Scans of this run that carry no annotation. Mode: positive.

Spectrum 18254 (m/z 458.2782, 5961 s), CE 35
163.0082:16%
203.1944:20%
212.8267:24%
376.1188:14%
409.2351:29%
423.3129:23%
431.1661:65%
438.3596:15%
440.4151:100%
441.5225:27%

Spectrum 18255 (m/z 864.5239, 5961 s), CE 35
373.2313:3%
431.2331:3%
471.3860:3%
639.3590:7%
678.7950:3%
697.3549:3%
699.4160:2%
743.2630:52%
759.3595:2%
847.3215:100%

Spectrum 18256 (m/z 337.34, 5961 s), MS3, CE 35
130.9976:44%
135.2676:43%
147.2887:43%
183.1089:42%
239.1588:42%
245.1530:100%
263.2376:73%
295.3846:75%
319.5365:58%
322.0517:83%

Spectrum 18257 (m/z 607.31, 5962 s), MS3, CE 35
495.2307:68%
512.4578:7%
551.3344:100%
553.2720:12%

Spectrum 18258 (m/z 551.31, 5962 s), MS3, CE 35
495.3504:100%

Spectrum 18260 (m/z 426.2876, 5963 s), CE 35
168.8864:40%
182.8764:14%
296.1049:13%
334.2848:35%
357.2219:21%
371.2381:16%
374.0359:25%
390.9577:38%
408.2660:100%
409.4327:20%

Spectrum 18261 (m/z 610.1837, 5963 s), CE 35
220.9443:7%
250.8555:2%
267.1321:11%
281.0167:8%
285.0965:4%
355.0701:100%
371.0174:6%
577.0587:3%
591.7551:7%

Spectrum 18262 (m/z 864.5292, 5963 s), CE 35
313.1276:8%
477.1672:13%
549.2805:8%
566.8705:7%
582.7226:7%
639.2108:25%
691.4444:6%
743.0895:92%
803.4370:8%
847.2775:100%

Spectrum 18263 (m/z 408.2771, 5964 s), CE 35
183.0095:15%
273.7030:33%
301.0069:37%
333.8905:24%
336.0591:12%
337.0184:40%
362.4161:57%
372.7303:18%
390.3489:100%
391.2193:82%

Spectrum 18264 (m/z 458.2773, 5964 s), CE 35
164.9278:19%
227.2106:31%
353.3614:20%
395.2259:17%
401.0258:16%
408.6671:28%
412.3946:19%
423.4043:82%
440.3256:82%
441.2142:100%

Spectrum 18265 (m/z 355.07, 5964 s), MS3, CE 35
266.9993:100%
284.9575:4%
311.7753:3%
338.9749:6%

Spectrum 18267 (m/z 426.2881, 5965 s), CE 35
271.2003:21%
281.3048:32%
320.6995:15%
324.2648:14%
363.3110:19%
384.3308:26%
391.7621:14%
398.3198:15%
407.9575:100%
409.0538:34%

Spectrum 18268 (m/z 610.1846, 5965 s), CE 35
221.2012:3%
267.0444:24%
281.1276:6%
355.1378:100%
370.8895:11%
414.7623:3%
567.3994:2%
576.9693:7%
591.8843:3%
592.9844:4%

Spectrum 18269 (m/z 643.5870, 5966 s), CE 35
267.0992:12%
281.0829:80%
301.2900:52%
373.2588:12%
378.3789:44%
429.3510:43%
492.5713:25%
498.3246:46%
626.4380:100%

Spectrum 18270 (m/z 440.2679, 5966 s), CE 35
148.9827:15%
281.1459:47%
351.1790:98%
358.0724:26%
386.7424:100%
390.6503:41%
403.8351:23%
405.1406:48%
406.1244:37%
421.8486:59%

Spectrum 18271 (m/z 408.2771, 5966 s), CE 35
183.9677:17%
237.9679:17%
307.2291:17%
335.3018:46%
355.3394:22%
359.1332:40%
363.1175:19%
377.2809:83%
390.2726:100%
391.1148:32%

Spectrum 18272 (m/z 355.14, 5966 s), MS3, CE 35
267.0163:100%
284.9875:16%
339.1001:3%

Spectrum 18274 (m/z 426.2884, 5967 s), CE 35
143.0872:16%
271.1690:38%
281.0900:32%
339.1200:23%
344.3455:23%
390.1794:45%
390.8994:57%
394.7928:20%
408.1927:100%
409.2215:23%

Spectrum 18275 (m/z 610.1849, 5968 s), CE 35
221.2421:4%
267.1262:17%
280.9360:7%
344.8075:4%
355.0832:100%
370.8836:4%
577.1098:2%
591.8790:3%
592.8853:3%

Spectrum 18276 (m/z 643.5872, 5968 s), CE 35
208.1226:18%
340.4156:13%
413.7606:20%
534.1124:9%
539.4927:12%
544.8378:18%
573.3343:54%
611.9197:21%
625.3931:100%
626.8012:64%

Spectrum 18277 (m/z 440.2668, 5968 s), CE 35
149.1763:12%
207.2195:12%
243.2289:12%
265.2256:12%
277.2786:19%
339.2033:17%
384.1039:19%
408.8753:25%
422.2469:100%
423.4261:42%

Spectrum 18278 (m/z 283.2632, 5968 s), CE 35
94.8964:9%
101.0485:6%
125.0195:6%
135.1495:9%
149.1277:7%
163.0540:7%
165.1865:9%
247.2283:38%
265.1800:100%
266.1918:6%

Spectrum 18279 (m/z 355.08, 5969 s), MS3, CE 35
267.0247:100%
269.0594:3%
281.9312:2%
285.0690:20%

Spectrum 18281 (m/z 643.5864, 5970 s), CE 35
393.0382:29%
395.1098:100%
438.0243:53%
508.5849:72%
599.5549:72%
611.5570:21%

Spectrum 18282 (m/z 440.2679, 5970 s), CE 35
132.9708:30%
211.2535:29%
273.2638:27%
339.2394:50%
356.9074:31%
387.0643:26%
404.2249:72%
405.0301:28%
422.3705:100%
423.2874:31%

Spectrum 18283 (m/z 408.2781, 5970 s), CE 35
149.1361:46%
181.1699:100%
183.1159:67%
286.8495:31%
291.2193:62%
334.1731:64%
343.1602:41%
355.1814:56%
373.2533:79%
389.9073:54%

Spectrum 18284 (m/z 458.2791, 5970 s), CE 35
207.0478:53%
255.2477:52%
297.3355:49%
299.0610:30%
306.8649:40%
416.1548:38%
423.4948:93%
439.8369:93%
440.7860:100%
441.4203:40%

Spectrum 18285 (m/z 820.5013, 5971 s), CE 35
329.3241:6%
477.2787:6%
507.2355:6%
567.2703:6%
594.9091:7%
655.5687:5%
680.8950:5%
699.2505:36%
802.1305:7%
803.3032:100%

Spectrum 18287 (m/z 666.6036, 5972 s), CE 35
356.2548:21%
408.0615:88%
471.2797:20%
550.7896:80%
554.2408:35%
567.4291:42%
583.9028:22%
600.6490:34%
609.4155:100%
610.3201:41%

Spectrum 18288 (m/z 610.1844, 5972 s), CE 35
221.1732:5%
267.2192:10%
281.2962:6%
282.2895:8%
355.1304:100%
356.0872:54%
370.8773:5%
570.4001:3%
573.3360:5%
592.7522:6%

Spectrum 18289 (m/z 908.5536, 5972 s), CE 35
268.8993:11%
329.3067:16%
414.8645:12%
683.5350:10%
725.2951:17%
787.4105:56%
820.8058:16%
862.9222:12%
889.8430:16%
891.2946:100%

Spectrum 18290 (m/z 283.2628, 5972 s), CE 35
114.9922:11%
120.9771:14%
122.9935:14%
124.9328:13%
135.0326:11%
163.1381:26%
199.1693:11%
225.1147:20%
265.2640:100%
266.1587:9%

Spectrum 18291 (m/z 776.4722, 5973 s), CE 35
295.0629:10%
419.0524:7%
551.2513:19%
611.2728:15%
636.7847:15%
655.0894:96%
671.3053:9%
735.6426:12%
758.1501:8%
759.3600:100%

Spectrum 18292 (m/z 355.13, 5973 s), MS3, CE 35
267.1071:100%
307.6959:5%

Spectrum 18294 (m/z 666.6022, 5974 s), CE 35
238.2172:59%
248.0825:66%
366.3162:68%
410.8771:31%
532.3906:100%
565.6534:28%
583.5952:70%
609.4993:30%
610.4533:72%
617.1840:31%

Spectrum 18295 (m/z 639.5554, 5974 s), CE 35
371.1638:27%
389.1819:61%
407.2522:27%
411.3304:33%
428.7856:33%
439.6640:68%
467.4700:63%
485.4174:33%
540.9635:35%
621.4979:100%

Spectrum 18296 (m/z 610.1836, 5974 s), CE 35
221.0773:10%
267.1670:17%
268.0702:5%
281.1823:16%
282.1734:5%
355.0726:100%
356.1890:41%
576.6691:6%
593.0964:7%
593.7245:8%

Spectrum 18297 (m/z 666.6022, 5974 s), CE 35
399.2260:17%
429.1272:13%
467.3505:13%
495.9529:10%
526.7611:25%
529.0968:24%
561.3735:6%
632.2543:7%
649.5725:100%
650.1794:9%

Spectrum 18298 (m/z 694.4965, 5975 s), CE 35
607.4937:8%
663.3895:100%

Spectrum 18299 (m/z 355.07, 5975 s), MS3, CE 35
267.0677:100%
284.7324:10%
285.3679:3%
308.0633:3%
339.3275:3%

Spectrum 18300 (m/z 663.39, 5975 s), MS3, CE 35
546.4250:3%
550.8400:5%
551.7075:16%
585.5663:3%
607.3357:100%
619.3365:4%

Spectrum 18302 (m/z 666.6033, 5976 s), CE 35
297.0721:100%
554.4388:71%

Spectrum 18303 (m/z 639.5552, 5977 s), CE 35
247.2867:15%
389.2981:51%
411.5065:39%
428.9172:20%
439.5336:62%
456.9477:13%
467.5507:100%
485.3771:33%
611.4881:42%
621.4693:70%

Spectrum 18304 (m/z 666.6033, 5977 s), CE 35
483.5439:61%
503.1768:100%
505.4413:98%
513.3759:15%
600.5894:90%
618.3383:36%
649.7010:58%

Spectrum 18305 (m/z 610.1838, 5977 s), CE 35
220.9380:5%
267.0775:19%
281.2155:13%
284.9169:7%
355.0660:100%
356.1531:47%
476.9548:5%
575.3831:6%
576.4353:5%
577.1209:9%

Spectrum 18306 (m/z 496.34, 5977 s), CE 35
184.0087:62%
283.2114:5%
328.2286:5%
429.2502:4%
440.4098:5%
447.4528:8%
449.8811:3%
465.3017:24%
478.4208:100%
479.2419:33%

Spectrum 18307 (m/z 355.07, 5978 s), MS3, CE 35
267.0450:100%
285.0142:8%

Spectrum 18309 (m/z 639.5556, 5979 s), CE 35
313.1227:18%
323.1400:33%
371.3715:42%
389.0422:56%
389.8044:16%
456.9141:18%
467.6669:47%
517.0935:19%
541.3862:14%
621.5206:100%

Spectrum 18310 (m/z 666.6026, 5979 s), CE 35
311.3067:30%
347.1661:28%
415.2903:11%
433.4648:13%
439.0478:16%
485.6995:14%
597.5623:20%
614.4915:20%
649.4599:100%
652.2961:12%

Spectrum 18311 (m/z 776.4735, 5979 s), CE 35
249.1992:7%
254.8588:5%
329.1542:10%
507.3437:7%
551.2737:5%
655.2711:51%
715.5042:5%
740.3535:5%
741.3226:7%
759.2908:100%

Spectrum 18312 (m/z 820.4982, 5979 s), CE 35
521.3365:3%
573.7068:5%
593.1336:4%
611.4235:19%
652.9720:17%
655.5671:4%
699.3671:48%
759.5228:3%
788.3840:3%
803.3423:100%

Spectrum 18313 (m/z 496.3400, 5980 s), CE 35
184.0350:87%
283.0999:10%
301.2885:5%
415.0361:7%
440.2487:10%
451.3719:8%
461.3130:5%
465.3650:48%
478.4397:100%
479.3709:29%

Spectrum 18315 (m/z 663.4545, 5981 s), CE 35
327.3759:2%
551.3680:43%
607.3666:100%
627.4467:3%

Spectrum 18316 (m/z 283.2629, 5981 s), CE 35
101.0016:15%
108.9781:9%
110.9836:13%
121.1147:6%
122.9505:7%
148.9874:9%
225.1970:19%
247.2158:52%
265.1703:100%
266.2509:6%

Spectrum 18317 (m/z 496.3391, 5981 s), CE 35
184.0738:80%
302.2866:9%
327.2425:14%
352.9717:37%
370.1611:11%
430.0773:11%
451.3329:44%
465.2349:26%
478.5154:100%
479.3625:66%

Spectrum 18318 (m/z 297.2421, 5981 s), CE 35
91.1093:13%
169.0846:12%
183.1163:35%
195.1629:27%
197.2372:27%
204.1973:17%
210.8145:16%
239.1971:51%
255.2105:33%
278.7230:100%

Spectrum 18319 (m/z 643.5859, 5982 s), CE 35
341.1651:10%
358.8519:7%
419.1378:7%
467.5467:5%
523.0938:56%
586.7077:5%
599.2006:12%
626.9700:100%
627.7299:12%
629.2477:7%

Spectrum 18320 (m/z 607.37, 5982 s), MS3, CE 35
495.2305:31%
521.3754:2%
551.3301:100%

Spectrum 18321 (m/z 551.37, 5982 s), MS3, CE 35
495.4004:100%

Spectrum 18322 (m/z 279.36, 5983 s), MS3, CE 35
110.9557:14%
151.0647:19%
159.1462:19%
193.2678:11%
221.1858:100%
235.3604:14%
237.1321:33%
243.0497:33%
251.4941:17%
261.2757:25%

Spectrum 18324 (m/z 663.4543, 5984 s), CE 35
327.3584:2%
495.5082:3%
551.3271:33%
607.4344:100%

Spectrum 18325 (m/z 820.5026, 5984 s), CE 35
329.2159:14%
567.3315:4%
589.7003:4%
595.3427:9%
609.2864:3%
611.3359:4%
655.2764:5%
687.6642:5%
699.3155:72%
803.2176:100%

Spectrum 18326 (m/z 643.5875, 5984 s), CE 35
305.0760:4%
378.2089:22%
387.3471:9%
419.1860:10%
439.7719:25%
523.3016:83%
577.2000:6%
586.7357:11%
626.4761:51%
627.2695:100%

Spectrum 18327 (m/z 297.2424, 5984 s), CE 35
139.0671:4%
183.0953:3%
197.1306:11%
211.1162:11%
221.0315:7%
237.1837:5%
239.2041:19%
242.7688:4%
261.0771:5%
279.2073:100%

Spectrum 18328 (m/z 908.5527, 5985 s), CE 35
329.2260:11%
477.3321:21%
521.1941:12%
522.9760:7%
679.8126:20%
765.5084:18%
772.0729:13%
787.5126:40%
890.9881:100%
891.6409:85%

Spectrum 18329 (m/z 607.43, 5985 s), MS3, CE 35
495.2916:26%
551.2775:100%

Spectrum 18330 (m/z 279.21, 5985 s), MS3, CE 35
97.0350:24%
98.8931:23%
133.0661:34%
168.8563:36%
173.0501:25%
181.0716:18%
203.6092:26%
209.3558:28%
221.1525:100%
261.1221:52%

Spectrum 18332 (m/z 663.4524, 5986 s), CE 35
495.5636:7%
526.9973:2%
551.3108:55%
607.3259:100%

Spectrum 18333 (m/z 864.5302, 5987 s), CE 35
435.4664:6%
447.0251:7%
521.3383:4%
548.8392:4%
639.2133:11%
743.3538:48%
759.5237:5%
815.7252:5%
833.4086:4%
847.3564:100%

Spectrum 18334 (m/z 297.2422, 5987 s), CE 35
116.0122:3%
183.2242:4%
197.0557:10%
210.9968:6%
239.0457:15%
250.8062:2%
253.0543:5%
279.2531:100%

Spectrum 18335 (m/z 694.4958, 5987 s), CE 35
290.8270:2%
607.1995:4%
663.4512:100%

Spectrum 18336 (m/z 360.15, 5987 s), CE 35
165.1190:16%
179.0302:20%
182.9265:15%
240.7617:19%
311.1288:16%
324.8332:55%
339.6725:21%
341.3255:75%
342.1905:75%
342.9702:100%

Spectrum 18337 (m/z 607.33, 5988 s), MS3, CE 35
495.3837:42%
551.2826:100%

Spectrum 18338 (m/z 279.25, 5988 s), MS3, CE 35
94.8662:14%
158.9975:17%
169.1880:16%
183.2834:18%
205.1177:23%
219.2010:19%
221.1923:100%
235.4338:33%
237.1398:63%
261.2407:22%

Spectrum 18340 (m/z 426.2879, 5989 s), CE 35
151.0352:33%
282.9148:10%
291.1923:13%
310.9943:12%
339.4144:27%
377.2578:13%
380.3573:24%
391.0585:25%
408.0605:100%
409.2173:23%

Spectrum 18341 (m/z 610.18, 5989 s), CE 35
221.1473:5%
225.2280:3%
267.2307:10%
281.2895:6%
355.0400:100%
371.0950:8%
415.1161:4%
577.1641:4%
591.4195:4%
592.6170:4%

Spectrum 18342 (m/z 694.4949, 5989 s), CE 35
549.5168:7%
607.5428:9%
609.3803:3%
663.4368:100%
676.7060:3%

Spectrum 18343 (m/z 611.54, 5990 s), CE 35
267.1274:20%
269.0250:6%
355.1978:100%
356.2043:63%
357.2660:26%
369.2591:23%
466.7357:8%
537.3624:25%
578.9478:6%
583.4183:7%

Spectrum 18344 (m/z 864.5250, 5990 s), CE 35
397.1859:6%
476.8531:11%
611.3348:18%
639.8647:8%
655.2055:8%
699.3112:9%
725.3589:6%
743.3729:22%
785.6335:7%
847.4012:100%

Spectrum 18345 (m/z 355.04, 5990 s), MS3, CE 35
267.0887:100%
267.6921:4%
284.8798:25%

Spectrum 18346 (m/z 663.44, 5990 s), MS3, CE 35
495.2395:10%
551.3586:67%
607.3535:100%

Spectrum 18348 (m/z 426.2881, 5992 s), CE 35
120.8768:40%
280.8122:78%
296.3422:62%
335.7783:29%
339.3433:28%
357.8314:31%
364.2243:61%
377.3346:61%
385.2584:56%
407.9765:100%

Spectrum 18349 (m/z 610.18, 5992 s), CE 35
220.9852:4%
267.1501:22%
281.2035:6%
339.1309:2%
355.1473:100%
371.1479:3%
415.0108:3%
577.1282:4%
591.6284:5%
593.2484:3%

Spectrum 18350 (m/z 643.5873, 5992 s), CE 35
289.3316:53%
313.1445:95%
351.3430:68%
434.2181:53%
467.4374:100%
520.5100:56%
577.3345:30%
608.0172:32%
615.7127:62%
625.6499:33%

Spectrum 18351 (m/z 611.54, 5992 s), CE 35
221.0625:13%
267.1989:11%
268.0301:18%
355.0146:46%
356.1303:100%
357.2850:10%
371.2688:8%
537.6389:21%
578.1499:17%
593.7281:10%

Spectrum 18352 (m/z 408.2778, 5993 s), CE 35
113.8377:14%
146.8544:13%
162.9716:11%
170.0891:19%
252.1627:21%
339.4171:10%
377.4110:100%
390.3272:22%
390.9664:10%
393.3228:11%

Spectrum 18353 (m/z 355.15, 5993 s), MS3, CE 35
267.1074:100%
339.2015:6%

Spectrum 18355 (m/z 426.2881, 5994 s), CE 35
244.8306:5%
299.0369:10%
339.3838:6%
343.4051:10%
354.4218:6%
357.3974:6%
378.2090:9%
390.8931:7%
407.3615:14%
408.2861:100%

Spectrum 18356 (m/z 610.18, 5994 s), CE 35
267.0828:10%
281.2107:10%
284.8223:3%
355.1586:100%
371.1679:3%
577.0120:4%
591.5626:6%
592.6743:2%

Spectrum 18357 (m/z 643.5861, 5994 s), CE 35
219.0788:19%
460.0278:19%
463.6966:29%
478.2224:47%
507.3921:24%
552.4495:19%
576.3729:25%
624.5033:36%
625.3084:100%
627.8586:30%

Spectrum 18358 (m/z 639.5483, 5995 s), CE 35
389.1396:34%
407.2932:12%
411.2983:50%
428.6805:13%
467.5278:100%
485.3598:26%
583.4350:10%
611.7995:11%
621.5951:75%
630.9813:13%

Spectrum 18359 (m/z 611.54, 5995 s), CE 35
267.0658:35%
281.0879:17%
351.3586:15%
355.0925:73%
356.1091:100%
357.2604:37%
369.3123:14%
371.9919:12%
537.7272:14%
593.4583:12%

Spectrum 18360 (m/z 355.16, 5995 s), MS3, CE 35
267.0516:100%
285.0326:16%
339.1033:7%

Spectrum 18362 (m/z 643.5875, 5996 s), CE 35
248.2882:23%
250.9281:23%
390.1625:59%
419.1605:42%
433.9992:81%
454.0533:76%
585.2048:33%
594.1458:100%
599.3293:21%
624.4976:51%

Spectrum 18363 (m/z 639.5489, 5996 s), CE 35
369.1591:6%
371.4404:19%
386.9773:10%
389.4078:28%
407.0063:10%
439.4329:29%
467.5572:100%
485.1948:37%
611.5491:20%
621.5917:22%

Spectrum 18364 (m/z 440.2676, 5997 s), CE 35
125.1069:11%
221.1414:13%
253.3096:11%
259.1777:12%
308.3231:10%
353.2840:21%
383.9729:21%
391.1998:9%
409.3466:26%
421.9879:100%

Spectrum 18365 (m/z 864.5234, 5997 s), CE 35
309.2240:17%
329.2861:20%
417.3246:20%
521.5728:15%
567.3391:12%
639.4625:15%
743.0774:73%
743.6828:29%
759.4040:30%
847.2323:100%

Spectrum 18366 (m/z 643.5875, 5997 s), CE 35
211.0757:10%
297.1561:5%
370.9297:9%
419.4054:8%
487.3746:7%
519.9565:6%
523.0789:100%
559.3375:6%
626.2922:25%
627.0434:92%

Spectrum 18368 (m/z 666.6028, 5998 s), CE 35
300.8170:12%
476.3196:17%
553.9942:28%
582.5584:36%
610.5251:100%
633.2599:33%

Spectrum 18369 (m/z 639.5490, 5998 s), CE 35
389.3588:17%
407.2283:11%
411.3660:27%
428.9575:15%
429.9735:13%
458.3153:10%
467.5157:100%
485.0661:42%
611.7404:11%
621.4075:21%

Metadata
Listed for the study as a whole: food metagenome, blank sample
Instrument: LTQ-FT (Thermo Fisher Scientific)
Run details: food: Liquid milk; organism: food metagenome
Dataset: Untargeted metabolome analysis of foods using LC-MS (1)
